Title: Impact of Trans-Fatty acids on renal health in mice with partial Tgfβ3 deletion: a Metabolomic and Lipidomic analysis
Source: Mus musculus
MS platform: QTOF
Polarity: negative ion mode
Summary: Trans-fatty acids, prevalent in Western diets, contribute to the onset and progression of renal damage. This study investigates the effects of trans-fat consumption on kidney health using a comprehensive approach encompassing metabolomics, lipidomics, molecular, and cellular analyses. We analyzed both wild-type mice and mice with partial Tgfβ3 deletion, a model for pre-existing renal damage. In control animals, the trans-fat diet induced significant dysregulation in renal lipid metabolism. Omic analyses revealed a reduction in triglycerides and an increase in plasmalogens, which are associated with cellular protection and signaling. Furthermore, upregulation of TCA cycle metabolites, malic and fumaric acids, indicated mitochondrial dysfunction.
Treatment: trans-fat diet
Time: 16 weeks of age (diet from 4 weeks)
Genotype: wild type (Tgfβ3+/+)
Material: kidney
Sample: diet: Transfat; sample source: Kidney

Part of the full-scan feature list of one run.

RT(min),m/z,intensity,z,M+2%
33.52,169.928,1.4e3,-,-
33.52,551.794,1.2e3,-,-
33.52,166.923,1.1e3,-,-
33.52,246.888,1.0e3,-,-
33.54,215.866,3.3e3,-,-
33.54,213.916,2.5e3,-,-
33.54,244.984,2.2e3,-,-
33.54,150.962,2.2e3,-,-
33.54,258.984,2.0e3,-,-
33.54,372.974,2.0e3,-,-
33.54,344.979,2.0e3,-,-
33.54,378.980,1.9e3,-,-
33.54,291.883,1.8e3,-,-
33.54,214.925,1.8e3,-,-
33.54,162.933,1.8e3,-,-
33.54,556.736,1.8e3,-,-
33.54,456.793,1.7e3,-,-
33.54,368.052,1.7e3,-,-
33.54,420.791,1.5e3,-,-
33.54,218.984,1.5e3,-,-
33.54,781.953,1.5e3,-,-
33.54,422.972,1.4e3,-,-
33.54,375.843,1.4e3,-,-
33.54,888.937,1.3e3,-,-
33.54,511.896,1.2e3,-,-
33.54,124.929,1.1e3,-,-
33.55,203.890,3.2e3,-,-
33.55,296.990,2.5e3,-,-
33.55,200.990,2.3e3,-,-
33.55,451.970,2.2e3,-,-
33.55,600.969,2.1e3,-,-
33.55,328.843,1.9e3,-,-
33.55,550.973,1.8e3,-,-
33.55,1019.956,1.8e3,-,-
33.55,95.953,1.8e3,-,-
33.55,224.908,1.7e3,-,-
33.55,106.900,1.3e3,-,-
33.55,302.930,1.2e3,-,-
33.55,268.983,1.0e3,-,-
33.57,187.862,3.3e3,-,-
33.57,123.902,3.3e3,-,-
33.57,240.855,3.2e3,-,-
33.57,205.841,3.0e3,-,-
33.57,293.901,2.9e3,-,-
33.57,146.870,2.9e3,-,-
33.57,168.990,2.9e3,-,-
33.57,700.962,2.7e3,-,-
33.57,367.917,2.5e3,-,-
33.57,650.966,2.5e3,-,-
33.57,128.899,2.4e3,-,-
33.57,153.900,2.1e3,-,-
33.57,235.858,2.1e3,-,-
33.57,342.833,1.7e3,-,-
33.57,209.831,1.6e3,-,-
33.57,208.839,1.6e3,-,-
33.57,139.007,1.5e3,-,-
33.57,397.227,1.5e3,-,-
33.57,169.823,1.4e3,-,-
33.57,184.923,1.4e3,-,-
33.57,198.893,1.3e3,-,-
33.59,199.899,3.4e3,-,-
33.59,182.916,3.1e3,-,-
33.59,166.866,3.0e3,-,-
33.59,107.907,3.0e3,-,-
33.59,227.914,2.8e3,-,-
33.59,197.891,2.5e3,-,-
33.59,103.920,2.3e3,-,-
33.59,226.922,2.2e3,-,-
33.59,337.206,1.9e3,-,-
33.59,377.949,1.7e3,-,-
33.59,109.904,1.7e3,-,-
33.59,381.232,1.7e3,-,-
33.59,117.936,1.7e3,-,-
33.59,838.941,1.5e3,-,-
33.59,299.825,1.4e3,-,-
33.59,243.890,1.3e3,-,-
33.59,257.938,1.3e3,-,-
33.59,345.961,1.3e3,-,-
33.59,210.893,1.1e3,-,-
33.59,147.012,1.1e3,-,-
33.60,447.974,2.9e3,-,-
33.60,400.973,2.0e3,-,-
33.60,449.971,1.5e3,-,-
33.60,89.918,1.5e3,-,-
33.60,433.976,1.4e3,-,-
33.60,194.952,1.2e3,-,-
33.62,426.968,2.5e3,-,-
33.62,371.957,1.6e3,-,-
33.64,216.873,1.6e3,-,-
33.64,207.975,1.6e3,-,-
33.64,335.863,1.3e3,-,-
33.64,189.932,9.8e2,-,-
33.65,353.202,3.4e3,-,-
33.65,366.906,3.1e3,-,-
33.65,312.173,2.6e3,-,-
33.65,202.929,2.5e3,-,-
33.65,444.009,1.4e3,-,-
33.65,162.951,1.4e3,-,-
33.65,466.825,1.4e3,-,-
33.65,468.832,1.3e3,-,-
33.65,304.868,1.0e3,-,-
33.67,266.152,2.3e3,-,-
33.67,269.131,1.7e3,-,-
33.67,451.804,1.6e3,-,-
33.67,484.809,1.5e3,-,-
33.67,532.023,1.4e3,1,-
33.67,266.970,1.2e3,-,-
33.67,133.910,1.1e3,-,-
33.67,389.051,9.8e2,-,-
33.69,324.894,2.0e3,-,-
33.69,274.860,1.5e3,-,-
33.69,307.969,1.3e3,-,-
33.69,323.128,1.3e3,-,-
33.69,222.962,1.2e3,-,-
33.70,172.881,1.6e3,-,-
33.70,371.004,1.1e3,-,-
33.70,326.846,1.1e3,-,-
33.72,588.956,2.0e3,-,-
33.72,554.738,1.3e3,-,-
33.72,638.704,1.2e3,-,-
33.72,716.654,1.0e3,-,-
33.74,738.947,2.9e3,-,-
33.74,688.950,2.7e3,-,-
33.74,538.959,2.0e3,-,-
33.74,570.716,1.9e3,-,-
33.74,191.931,1.8e3,-,-
33.74,268.897,1.7e3,-,-
33.74,379.786,1.6e3,-,-
33.74,152.995,1.5e3,-,-
33.74,260.864,1.4e3,-,-
33.74,74.954,1.4e3,-,-
33.74,132.941,1.3e3,-,-
33.74,177.975,1.3e3,-,-
33.74,75.004,1.1e3,-,-
33.74,465.788,1.0e3,-,-
33.75,455.800,3.3e3,-,-
33.75,638.954,2.4e3,-,-
33.75,146.884,1.7e3,-,-
33.75,127.885,1.4e3,-,-
33.75,262.911,1.3e3,-,-
33.75,252.904,1.1e3,-,-
33.75,264.898,1.0e3,-,-
33.75,391.788,1.0e3,-,-
33.75,700.675,9.8e2,-,-
33.77,615.713,2.4e3,1,-
33.77,788.943,2.0e3,-,-
33.77,148.964,1.1e3,-,-
33.77,237.947,1.1e3,-,-
33.79,105.014,3.0e3,-,-
33.79,118.944,2.9e3,-,-
33.79,181.978,2.1e3,-,-
33.79,297.903,1.9e3,-,-
33.79,438.966,1.9e3,-,-
33.79,228.000,1.8e3,-,-
33.79,488.963,1.7e3,-,-
33.79,195.026,1.4e3,-,-
33.79,194.900,1.2e3,-,-
33.79,344.863,1.1e3,-,-
33.80,350.860,3.0e3,-,-
33.80,498.787,2.6e3,-,-
33.80,388.970,1.4e3,-,-
33.80,599.729,1.2e3,-,-
33.80,186.881,1.1e3,-,-
33.82,424.784,2.1e3,-,-
33.82,660.709,1.8e3,-,-
33.82,190.874,1.3e3,-,-
33.82,278.904,1.2e3,-,-
33.84,208.915,1.7e3,-,-
33.84,134.914,1.6e3,-,-
33.84,209.006,1.1e3,-,-
33.84,248.880,1.0e3,-,-
33.84,126.980,1.0e3,-,-
33.85,469.782,2.9e3,1,-
33.85,369.836,1.0e3,-,-
33.87,200.998,2.6e3,-,-
33.87,253.921,2.5e3,-,-
33.87,395.781,1.6e3,-,-
33.87,179.911,1.3e3,-,-
33.87,408.790,1.1e3,-,-
33.87,175.877,1.1e3,-,-
33.87,135.920,1.0e3,-,-
33.89,278.854,1.8e3,-,-
33.89,206.919,1.1e3,-,-
33.89,609.703,1.1e3,-,-
33.90,283.921,9.8e2,-,-
33.92,250.908,1.1e3,-,-
33.92,145.968,1.0e3,-,-
33.94,541.712,1.8e3,-,-
33.94,233.949,1.5e3,-,-
33.95,426.892,1.9e3,-,-
33.97,144.959,1.2e3,-,-
33.99,308.879,9.8e2,-,-
34.00,155.989,1.5e3,-,-
34.00,172.881,1.2e3,-,-
34.00,222.971,1.2e3,-,-
34.02,323.902,1.7e3,-,-
34.04,311.963,1.7e3,-,-
34.07,237.978,1.6e3,-,-
34.09,310.985,1.4e3,-,-
34.10,221.968,2.5e3,-,-
34.14,102.975,1.9e3,-,-
34.14,119.010,1.7e3,-,-
34.14,172.881,1.2e3,-,-
34.14,260.864,1.0e3,-,-
34.14,130.927,9.9e2,-,-
34.15,356.989,1.2e3,-,-
34.17,66.995,1.4e3,-,-
34.17,192.956,1.4e3,-,-
34.17,209.006,1.1e3,-,-
34.19,151.890,1.5e3,-,-
34.20,156.998,1.2e3,-,-
34.25,292.984,1.7e3,-,-
34.27,137.987,1.5e3,-,-
34.27,220.938,1.0e3,-,-
34.29,248.583,1.2e3,-,-
34.30,382.989,1.0e3,-,-
34.34,152.994,1.9e3,-,-
34.35,283.009,1.2e3,-,-
34.37,544.966,1.0e3,-,-
34.39,301.035,9.8e2,-,-
34.40,594.964,1.6e3,-,-
34.40,336.990,1.0e3,-,-
34.42,500.912,1.1e3,-,-
34.45,221.969,2.1e3,-,-
34.45,398.034,9.9e2,-,-
34.47,184.004,1.3e3,-,-
34.47,156.998,1.1e3,-,-
34.49,248.081,3.1e3,-,-
34.49,395.983,1.0e3,-,-
34.50,310.986,1.6e3,-,-
34.54,145.947,2.9e3,-,-
34.54,431.006,1.9e3,-,-
34.54,242.983,1.0e3,-,-
34.54,255.946,9.9e2,-,-
34.59,266.969,1.1e3,-,-
34.60,327.972,1.6e3,-,-
34.64,282.971,1.0e3,-,-
34.65,128.975,2.2e3,-,-
34.70,580.964,3.1e3,-,-
34.70,304.032,9.8e2,-,-
34.72,644.960,2.0e3,-,-
34.72,236.968,1.3e3,-,-
34.72,207.991,1.1e3,-,-
34.75,156.998,1.0e3,-,-
34.77,248.963,1.1e3,-,-
34.80,145.946,2.8e3,-,-
34.80,456.008,1.3e3,-,-
34.90,218.981,1.1e3,-,-
34.94,102.934,1.4e3,-,-
34.94,292.988,1.3e3,-,-
34.97,145.947,2.5e3,-,-
35.04,311.963,1.6e3,-,-
35.07,694.956,2.2e3,-,-
35.07,310.985,1.4e3,-,-
35.07,430.047,1.1e3,-,-
35.09,630.961,2.4e3,-,-
35.09,207.975,1.1e3,-,-
35.09,207.990,1.1e3,-,-
35.09,255.944,1.0e3,-,-
35.10,221.969,1.9e3,-,-
35.12,242.947,1.1e3,-,-
35.12,534.028,1.0e3,-,-
35.14,292.984,1.2e3,-,-
35.15,353.861,1.1e3,-,-
35.17,461.003,1.0e3,-,-
35.25,256.953,1.2e3,-,-
35.29,310.986,1.4e3,-,-
35.35,152.995,1.5e3,-,-
35.39,145.946,2.3e3,-,-
35.44,329.960,1.2e3,-,-
35.44,292.980,1.2e3,-,-
35.47,208.916,1.4e3,-,-
35.49,310.968,2.3e3,-,-
35.49,744.953,2.0e3,-,-
35.50,371.005,9.9e2,-,-
35.52,239.905,2.2e3,-,-
35.55,680.957,2.1e3,-,-
35.55,444.014,9.9e2,-,-
35.60,256.935,1.3e3,-,-
35.62,221.975,1.5e3,-,-
35.62,292.980,1.0e3,-,-
35.64,151.890,1.2e3,-,-
35.65,253.922,2.0e3,-,-
35.67,310.986,1.5e3,-,-
35.70,221.970,1.7e3,-,-
35.72,310.965,2.3e3,-,-
35.72,207.975,1.2e3,-,-
35.75,255.943,1.1e3,-,-
35.79,292.987,1.3e3,-,-
35.80,152.995,1.5e3,-,-
35.90,310.986,1.3e3,-,-
35.94,297.903,1.2e3,-,-
35.95,444.019,1.2e3,-,-
35.97,292.981,1.5e3,-,-
35.99,102.934,1.4e3,-,-
36.00,256.934,1.1e3,-,-
36.04,209.006,9.9e2,-,-
36.05,221.970,1.5e3,-,-
36.09,221.969,1.5e3,-,-
36.14,236.968,1.3e3,-,-
36.17,235.925,2.5e3,-,-
36.17,182.916,1.1e3,-,-
36.24,256.953,1.5e3,-,-
36.30,102.934,1.5e3,-,-
36.32,236.953,1.5e3,-,-
36.32,258.916,1.1e3,-,-
36.32,266.970,9.9e2,-,-
36.35,420.842,1.2e3,-,-
36.39,256.934,1.1e3,-,-
36.40,350.861,1.0e3,-,-
36.42,145.946,1.9e3,-,-
36.45,430.047,1.3e3,-,-
36.45,151.891,1.1e3,-,-
36.45,255.944,1.1e3,-,-
36.45,236.968,1.1e3,-,-
36.62,207.921,1.3e3,-,-
36.65,151.888,1.2e3,-,-
36.72,329.960,1.1e3,-,-
36.74,152.995,1.4e3,-,-
36.74,292.980,1.0e3,-,-
36.79,256.954,1.4e3,-,-
36.79,182.915,9.9e2,-,-
36.79,158.943,9.7e2,-,-
36.82,256.934,1.3e3,-,-
36.84,292.986,1.1e3,-,-
36.90,221.970,1.6e3,-,-
36.90,255.945,9.7e2,-,-
36.97,292.980,1.0e3,-,-
37.00,327.970,9.9e2,-,-
37.12,330.976,1.4e3,-,-
37.12,230.986,1.1e3,-,-
37.17,330.978,1.1e3,-,-
37.20,151.890,1.1e3,-,-
37.22,310.987,1.2e3,-,-
37.27,329.959,1.1e3,-,-
37.32,353.855,1.0e3,-,-
37.35,221.976,1.1e3,-,-
37.40,151.890,1.2e3,-,-
37.54,235.925,2.1e3,-,-
37.57,327.968,9.9e2,-,-
37.60,186.935,1.0e3,-,-
37.62,256.934,1.3e3,-,-
37.75,256.951,1.4e3,-,-
37.85,310.986,1.1e3,-,-
37.95,182.955,1.1e3,-,-
38.07,256.933,1.2e3,-,-
38.12,207.976,1.0e3,-,-
38.15,181.991,9.9e2,-,-
38.17,221.970,1.2e3,-,-
38.19,144.959,1.0e3,-,-
38.25,207.919,1.1e3,-,-
38.34,172.866,1.1e3,-,-
38.39,185.885,1.0e3,-,-
38.42,140.960,1.1e3,-,-
38.47,308.859,1.1e3,-,-
38.47,239.018,1.0e3,-,-
38.65,188.933,1.1e3,-,-
38.67,256.934,1.2e3,-,-
38.72,221.970,1.3e3,-,-
38.85,207.976,1.0e3,-,-
38.89,255.946,1.1e3,-,-
38.90,236.968,1.0e3,-,-
38.92,176.950,1.4e3,-,-
38.95,283.009,1.3e3,-,-
39.02,221.974,1.5e3,-,-
39.09,256.950,1.4e3,-,-
39.22,310.986,1.1e3,-,-
39.25,269.131,9.9e2,-,-
39.34,248.963,1.1e3,-,-
39.39,504.067,1.1e3,1,-
39.44,257.006,1.2e3,-,-
39.70,221.976,1.2e3,-,-
39.72,207.991,9.8e2,-,-
39.77,207.921,1.2e3,-,-
39.79,303.862,9.9e2,-,-
39.84,214.059,1.1e3,-,-
39.87,93.035,2.1e3,-,-
39.90,121.030,3.1e3,-,-
